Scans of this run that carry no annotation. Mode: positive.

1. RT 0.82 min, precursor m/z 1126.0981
205.0995;100 188.0708;74 922.0070;36 146.0620;18 206.1030;15 203.0513;8 943.9749;8 209.0904;6

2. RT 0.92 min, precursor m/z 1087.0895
922.0114;100 923.0103;22 789.9976;11 166.0850;10 120.0809;8 565.9635;5 321.9235;5

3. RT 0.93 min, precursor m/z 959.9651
922.0250;100 210.0506;22 112.0847;19 238.9612;18 419.0858;18 208.1019;17 713.8826;17 661.9884;16 175.0325;16 229.9264;16 395.9959;16 336.9407;15 817.9450;15 489.0324;15 583.9539;14 957.9209;14 250.9151;14 526.6677;14 601.9457;14 817.0057;14 449.0447;13 790.0219;13 257.9832;13 565.9759;13 674.6498;13 305.9600;12 302.8606;12 666.1234;12 720.8484;12 301.9110;11 307.8820;11 341.9348;11 780.0202;11 798.0088;11 656.7012;11 799.1951;11

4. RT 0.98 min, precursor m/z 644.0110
644.0118;100 543.0214;22 199.1008;21 512.0328;19 307.0091;18 130.0676;17 393.8496;17 483.3081;17 227.0757;16 408.4787;16 356.9765;14 234.0300;14 266.8922;14 468.0552;14 476.9258;12 479.1262;12 201.0440;11 437.0525;11 339.0219;9 548.8366;9 513.0263;9 365.0255;8 549.0225;5

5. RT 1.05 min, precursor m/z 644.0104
644.0092;100 284.0325;18 582.8686;16 610.7598;15 144.0652;13 245.0434;13 557.1185;13 453.0020;12 549.3198;12 298.1137;11 314.8564;11 323.8504;11 477.0658;11 539.3702;11 130.0697;11 408.1336;11 583.8093;10 316.9700;9 344.8282;9 447.1306;9 198.8927;9 238.8828;8 577.0284;6 378.2386;5 469.1230;5

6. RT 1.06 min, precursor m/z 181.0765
181.0734;100 113.9651;84 141.9601;73 159.9694;58 123.0416;30 163.9423;18 148.9746;16 99.0041;14 139.9620;13 177.9818;12 90.9390;11 99.9496;10 122.0565;10 124.0521;10 162.1115;10 123.0794;9 97.9748;9 91.0511;9 131.0340;8 165.0470;8 175.9772;8 165.0069;8 159.9253;8 108.0742;7 84.9600;7 105.9334;7 135.9493;6 163.0592;6 170.9581;4 125.9055;4 138.0683;4 161.9674;3

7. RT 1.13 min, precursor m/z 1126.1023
205.0986;100 188.0708;57 922.0075;28 203.0513;12 206.1017;12 209.0935;9 923.0054;9 146.0593;9 944.0032;5

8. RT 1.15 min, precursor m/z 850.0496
808.0048;100 809.0000;19 850.0389;12 228.9106;7 236.9610;7 227.9262;6 319.9312;5 563.9728;4

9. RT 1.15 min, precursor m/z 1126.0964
188.0702;100 205.0970;73 922.0139;27 203.0536;18 189.0747;14 146.0591;9 789.9714;9 209.0919;8 206.1003;7 144.0804;7 923.0198;7 943.9991;7 159.0903;5 192.0633;4

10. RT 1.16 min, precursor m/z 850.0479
808.0045;100 809.0007;32 850.0380;19 675.9697;10 227.9250;10 696.0063;8 810.0215;8 248.9230;6 245.9373;6 246.9210;6 162.9605;6 166.9241;5 563.9704;5 653.5132;5 235.9757;5 565.9266;5 656.0085;5 543.9642;5 681.2026;5 686.0307;5 329.9392;4 392.8961;4 451.9598;4 608.4349;4 808.9444;4 637.4979;4

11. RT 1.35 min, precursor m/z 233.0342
84.9600;100 181.0375;35 143.9957;25 162.9696;22 113.9655;19 125.9885;18 100.9903;17 180.9838;14 179.0618;13 213.9246;13 188.0715;13 85.0289;12 101.0577;12 144.9936;11 105.0330;11 163.0292;11 97.9765;10 206.0464;10 208.9729;10 144.9622;10 162.0110;10 195.0232;10 128.9628;9 160.9883;9 207.9678;9 208.9403;9 161.9585;9 233.0368;8 102.9719;8 225.0156;8 205.0392;8 100.9665;8 207.0586;8 225.0398;7 183.9104;7 145.0167;6

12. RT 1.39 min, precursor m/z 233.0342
84.9603;100 125.9856;49 143.9970;34 208.9717;34 233.0331;24 102.9680;18 193.0015;18 162.0088;18 223.0450;18 163.9733;16 144.9592;16 189.9688;15 132.1006;14 161.9589;13 200.1409;13 113.9563;12 201.0810;12 205.0405;12 128.9831;11 145.0251;11 157.9915;11 128.9285;11 134.9871;11 155.1103;11 203.9847;11 162.9722;11 171.9722;11 101.9597;11 163.0161;10 81.9347;10 173.1170;10 190.9649;10 206.9971;10 147.9875;9 160.9066;9 192.9806;9

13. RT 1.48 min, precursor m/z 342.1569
342.1541;100 110.0722;51 156.0861;27 264.9880;20 159.0105;20 331.2336;20 81.0307;19 138.0695;18 167.0900;17 182.0524;17 248.9234;16 95.0633;16 183.9160;15 139.1121;15 326.0085;14 199.1449;14 161.1038;13 335.1011;13 146.0612;12 280.0623;12 190.9303;12 285.2741;12 241.8549;12 282.1670;11 210.9399;10 244.0239;10 300.0007;10 147.9801;10 279.1285;10 249.0595;9 312.1833;9 313.2083;8 296.1544;8 184.0036;7 195.1008;5

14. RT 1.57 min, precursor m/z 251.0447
84.9598;100 145.0167;37 181.0390;21 150.9635;12 145.9939;12 82.0272;11 155.9953;11 189.0099;11 200.9457;11 130.9979;10 164.0290;10 118.9437;9 159.0305;8 191.0102;8 226.9785;8 143.0026;7 85.9669;6 108.9938;6 241.0566;6 168.0138;6 163.0243;5 231.1851;5

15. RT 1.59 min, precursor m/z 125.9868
84.9606;100 107.0600;10 97.0262;9 108.9890;7 108.9504;6

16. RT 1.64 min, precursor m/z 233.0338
84.9603;100 143.9982;34 125.9884;30 163.0271;25 223.0490;23 190.9658;22 208.9706;15 100.9701;14 162.9790;14 125.0321;12 177.0134;12 175.0265;11 138.9217;10 155.1058;10 202.0334;10 176.9638;10 141.0215;10 180.0221;10 102.9697;9 196.9276;9 85.0267;9 149.9922;9 157.9883;9 207.0265;9 85.9614;8 123.0097;8 144.9595;8 202.9832;8 145.9288;8 162.0045;8 136.9590;8 181.0374;8 184.9730;8 145.0184;7 175.0030;7 164.9855;7

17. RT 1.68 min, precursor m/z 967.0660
922.0083;100 923.0090;18 247.9344;16 321.9256;9 80.9488;7 422.1051;6 922.1121;5 924.0082;5 921.9399;5 461.7879;5 658.0176;5 345.9362;4 430.0931;4 545.6566;4 565.9670;4 130.0614;4 756.9557;4 229.9185;4 593.0372;4 697.9517;4 727.5822;4 790.0081;4

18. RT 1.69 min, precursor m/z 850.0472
808.0011;100 850.0522;24 809.0099;19 244.9222;9 319.9282;8 675.9863;7 175.0337;6 523.9563;5 693.9128;5 391.9082;5 431.9443;5 256.9622;4 258.0177;4 590.5276;4

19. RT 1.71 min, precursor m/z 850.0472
807.9991;100 808.9977;21 850.0373;11 809.9897;8 599.0817;7 164.9551;7 651.8284;7 249.0653;6 543.9526;6 693.9899;6 438.9650;6 350.0164;6 638.0122;6 167.9381;5 221.9456;5 132.0764;5 431.9349;5 675.9743;5 248.9167;5 399.8752;5 558.9726;5 676.0574;5 504.1562;5 669.4816;5 247.9321;5 280.0479;5 283.0289;5 328.9733;4 474.0388;4 676.9645;4 806.3513;4 144.0013;4 143.0498;4 173.9929;4 371.9470;4 563.9760;4

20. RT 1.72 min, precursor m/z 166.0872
120.0817;100 166.0885;69 84.9589;31 95.8717;10 156.0523;10 133.0923;9 131.0446;9 128.9683;8 110.0341;8 118.9460;7 107.0463;6 136.9555;6 148.0839;5

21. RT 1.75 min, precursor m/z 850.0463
807.9951;100 809.0205;15 339.9444;8 807.8930;8 808.9758;7 319.9378;7 570.9843;7 369.0032;7 227.9270;6 411.9410;6 379.9633;6 629.6192;6 317.9327;5 543.9532;5 306.7857;5 228.9110;5 697.1209;5 156.0233;5 212.9111;5 331.9506;5 655.9677;5 247.9204;5 277.9638;4 693.9904;4 153.0035;4 675.9604;4 756.5027;4 429.9527;4 720.9395;4 722.4764;4 131.0670;4 471.9913;4 583.6826;4

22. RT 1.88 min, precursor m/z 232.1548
85.0275;100 232.1566;58 84.9590;37 223.0482;20 125.9871;17 173.0878;17 174.9958;17 181.0379;17 137.0612;17 175.0177;15 155.1046;13 102.9657;11 157.9913;10 92.0638;10 163.0436;10 164.0228;10 175.1473;10 177.0429;10 84.9365;9 118.9483;9 160.0891;9 141.0192;8 216.0276;8 158.9616;8 150.0114;8 143.9769;5

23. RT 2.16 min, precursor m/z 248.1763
188.0717;100 248.1772;71 99.0920;44 146.0608;24 144.0800;7 100.0947;6

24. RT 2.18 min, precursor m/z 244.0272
188.0706;100 85.0296;73 146.0568;64 113.9635;50 132.9648;20 148.9907;18 90.9479;17 242.0645;16 145.9663;13 159.9799;13 118.0662;13 202.0928;13 193.9898;12 142.0627;11 86.0979;11 144.0823;11 157.9669;11 185.0641;11 227.0246;11 130.0552;10 150.9616;10 131.9753;10 167.0018;10 185.0479;10 185.0828;10 112.9907;9 144.1046;9 183.0954;9 130.9721;9 132.0443;9 181.0314;9 153.9943;8 97.9670;8 115.9471;8 141.9570;8 97.0655;7

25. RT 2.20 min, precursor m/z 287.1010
287.1041;100 97.9695;16 231.9498;13 265.0938;13 268.0829;12 123.0521;12 131.9703;12 270.1566;12 88.9322;11 113.9649;11 146.9950;11 247.2267;11 117.0024;11 148.9861;11 118.9434;10 174.9683;10 277.0897;10 127.0153;10 139.0775;10 151.0455;10 188.0235;10 150.0884;9 157.9910;9 165.1081;9 95.0874;9 234.2320;9 169.0594;9 182.9300;9 263.0609;9 160.9911;8 229.0086;8 239.0419;8 176.0345;8 202.0847;8 244.0282;8 132.9741;7

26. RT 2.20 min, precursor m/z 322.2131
322.2097;100 143.1202;24 173.1271;12 144.1222;11 158.1012;11 304.0967;8 215.0296;7 283.0865;7 231.0274;7 264.0405;6 159.1063;6 98.0832;6 245.1518;6 293.0380;6 268.9765;6 153.9759;6 163.0559;6 202.0230;6 151.0713;6 181.0674;6 187.0085;5 125.0166;5 317.0628;5 186.9617;5 274.8937;5 233.0314;5 287.0147;5 209.0747;5 181.0203;4 189.0442;4 168.9923;4 205.0821;4 230.9695;4 84.0794;4 206.9954;4 181.1232;4

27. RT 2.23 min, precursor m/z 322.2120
322.2148;100 143.1169;47 173.1304;33 238.8638;11 158.9965;11 155.1138;9 278.0529;9 282.1022;9 282.1906;8 166.0887;8 116.0720;7 118.0902;7 158.1063;7 295.0674;7 98.0821;7 204.9835;7 217.1370;7 283.0434;7 234.9894;7 169.0085;6 96.9976;6 304.1996;6 246.0151;6 112.0762;6 279.0795;6 166.9999;5 198.0101;5 218.0133;5 269.1042;5 149.9803;5 251.0516;5 285.1386;4 299.8954;4 234.0999;3 95.0836;2

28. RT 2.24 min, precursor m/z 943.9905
943.9907;100 175.0338;27 175.0584;23 395.0147;23 677.9638;22 552.9962;21 587.8420;21 352.9991;20 371.9691;19 397.9884;19 440.8192;19 355.0605;18 422.0972;17 467.9029;16 597.2405;16 632.9423;16 369.0646;16 555.0386;16 361.0578;16 773.0247;16 188.1023;15 312.2195;15 565.9036;15 716.6039;15 486.0241;15 778.5397;15 778.8762;15 855.0729;15 842.0372;14 644.0272;14 640.0190;13 697.9338;13 706.9620;13 743.8848;13 759.7688;13 394.0228;12

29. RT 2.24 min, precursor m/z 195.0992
195.0981;100 135.0440;26 153.0535;21 105.0379;20 136.9978;18 182.1104;17 113.9672;14 102.0911;14 135.9449;14 114.9678;12 145.9552;10 136.0437;8 141.9722;7

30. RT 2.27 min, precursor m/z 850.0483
808.0015;100 808.9917;19 182.9693;12 248.9154;12 409.1599;11 600.8427;10 342.9369;9 675.9690;9 808.0735;9 140.0103;9 271.9361;8 283.1023;8 409.8521;8 215.9182;8 335.0146;8 432.9266;8 173.9962;8 571.8688;8 166.0323;7 236.9582;7 306.9244;7 403.0382;7 557.9745;7 291.9397;7 308.9357;7 319.9347;7 512.0938;7 578.1793;7 258.9551;7 540.2521;7 673.0216;7 680.9595;7 326.0518;7 656.0726;7 162.9657;7 175.0429;6

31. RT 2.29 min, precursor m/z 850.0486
808.0049;100 809.0073;20 695.9912;10 693.9872;9 538.9042;9 808.2815;9 212.9124;8 362.8888;8 594.4412;8 544.9628;8 411.0389;7 526.0673;7 702.9139;7 529.9205;6 533.4002;6 431.0678;6 675.8141;6 530.9927;6 629.7630;6 746.8536;6 166.0266;6 248.1364;6 451.9630;6 83.0211;6 163.9704;6 299.9197;6 405.0324;6 810.0258;6 268.9211;6 183.9506;5 360.9575;5 511.7916;5 525.9620;5 324.9532;5 379.0047;5 513.8459;5

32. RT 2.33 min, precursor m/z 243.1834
243.1832;100 102.0908;51 85.0300;32 141.9585;21 199.0821;15 159.9702;15 185.0869;12 81.0710;12 188.0726;11 86.0999;11 155.0621;9 111.9627;8 126.0931;8 123.1140;8 209.0540;8 128.9424;7 185.9899;7 165.9893;7 144.1026;6 203.9214;6 118.9442;6 169.0040;6 227.2235;6 164.0673;6 188.0410;6 109.0296;6 102.9470;5 184.1680;5 130.0744;5 183.0974;5 163.9387;5 121.0289;4 220.0043;4 186.9895;4 110.9490;4 170.0135;4

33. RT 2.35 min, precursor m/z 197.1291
197.1306;100 139.0674;13 137.0628;12 169.1321;9 162.1416;8 157.0167;8 150.9548;7 123.0794;7 124.1146;7 118.0304;7 169.1210;7 153.1423;7 93.0613;6 105.0345;6 125.1149;6 161.1071;6 123.0443;6 153.0919;6 174.9827;6 171.9931;5 181.0993;5 182.1369;5 94.0723;5 154.0754;5 173.9976;5 170.1086;5 154.9627;5 188.9128;5 136.0706;5 143.9743;4 99.0018;3

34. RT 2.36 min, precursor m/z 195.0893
195.0892;100 138.0659;29 139.0721;4 105.0356;3 141.1402;2 105.9497;2 129.0000;2 155.0141;1 110.0646;1 132.9696;1 129.0412;1 153.0194;1 176.9276;1

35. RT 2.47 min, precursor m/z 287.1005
287.1026;100 280.9993;11 111.1181;6 181.0148;5 128.1042;5 244.9778;5 199.0380;5 246.9544;5 209.0635;4 198.0482;4 210.1403;4 272.0242;4 226.9656;4 278.0967;4 165.9931;3 109.1043;3 154.9964;3 264.9931;3 84.9599;3 138.0508;3 282.0876;3 163.0062;3 169.0532;3 84.0830;3 113.0186;3 151.0462;3 226.9213;3 136.9210;3 203.9796;3 152.0313;3 262.9911;2 159.0394;2 202.0133;2 271.9637;2 227.1149;2 256.8265;1

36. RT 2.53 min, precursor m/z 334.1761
334.1760;100 297.1120;23 133.0833;19 293.9613;19 151.0737;19 247.0560;19 159.1136;17 258.1122;17 162.0518;15 318.1803;15 118.0892;15 272.1039;14 120.0858;14 316.9932;14 132.0845;14 144.9923;14 130.0905;13 149.0576;13 215.0168;13 310.2287;13 131.0796;13 214.1027;13 111.0982;12 301.1135;12 153.0668;11 183.1129;11 257.1378;11 281.0046;11 113.0693;11 203.0373;11 121.9662;11 289.0183;11 157.1019;10 194.0726;10 186.0899;10 317.1614;10

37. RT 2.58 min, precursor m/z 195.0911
121.0285;100 138.0674;41 135.0473;30 131.9750;13 130.0732;11 117.0546;11 134.0588;9 191.0608;9 177.0920;9 88.0852;8 152.1107;7 84.9578;7 113.9708;5

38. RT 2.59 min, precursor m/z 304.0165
85.0306;100 185.0448;49 281.0046;40 299.0209;40 144.1031;31 199.0307;31 219.0144;31 245.1101;28 201.0085;27 128.8800;26 157.1357;26 158.0642;25 213.9894;24 164.0171;23 184.0070;23 214.9966;22 243.0663;22 122.0780;22 200.0411;21 84.0499;20 167.1951;20 202.1053;20 205.0706;20 203.0564;19 262.9812;19 304.0186;19 109.0680;18 113.0572;18 245.0447;18 292.9071;18 300.0093;18 132.9947;18 299.3297;17 302.1406;17 128.9613;17 130.0648;17

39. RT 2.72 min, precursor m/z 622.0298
622.0317;100 620.2758;15 540.0023;7 245.9353;6 228.9082;5 455.9843;4 444.2621;4 212.9171;4 229.9246;3 393.9674;3 619.2735;3 274.9395;3 289.9451;3 523.0647;3 413.9763;2 288.9310;2 232.9936;2 254.9257;2 246.9186;2 475.9997;2 558.0093;2 472.2054;2 290.9275;2 477.9745;2 271.9600;2 195.0779;2 415.9696;2 204.9710;2 287.9480;2 227.9236;2 396.0054;2 560.0355;2 351.9567;2 310.9282;2 373.9616;2 250.9056;2

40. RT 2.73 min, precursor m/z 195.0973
121.0284;100 195.1001;38 135.0489;16 138.0660;11 123.0460;10 84.0435;10 147.9879;9 139.0749;9 107.0391;9 170.9504;9 178.9450;9 153.0680;8 136.0466;8 169.0313;8 122.0986;6 177.0846;6 178.0797;5 162.0087;5

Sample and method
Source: Homo sapiens
Mass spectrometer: maXis 4G
Preparation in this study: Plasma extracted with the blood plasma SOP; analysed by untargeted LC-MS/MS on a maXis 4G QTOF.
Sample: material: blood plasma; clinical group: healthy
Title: Nobel twin study blood plasma
Keywords: blood, serum, twins, NAFLD, Cirrhosis
Repository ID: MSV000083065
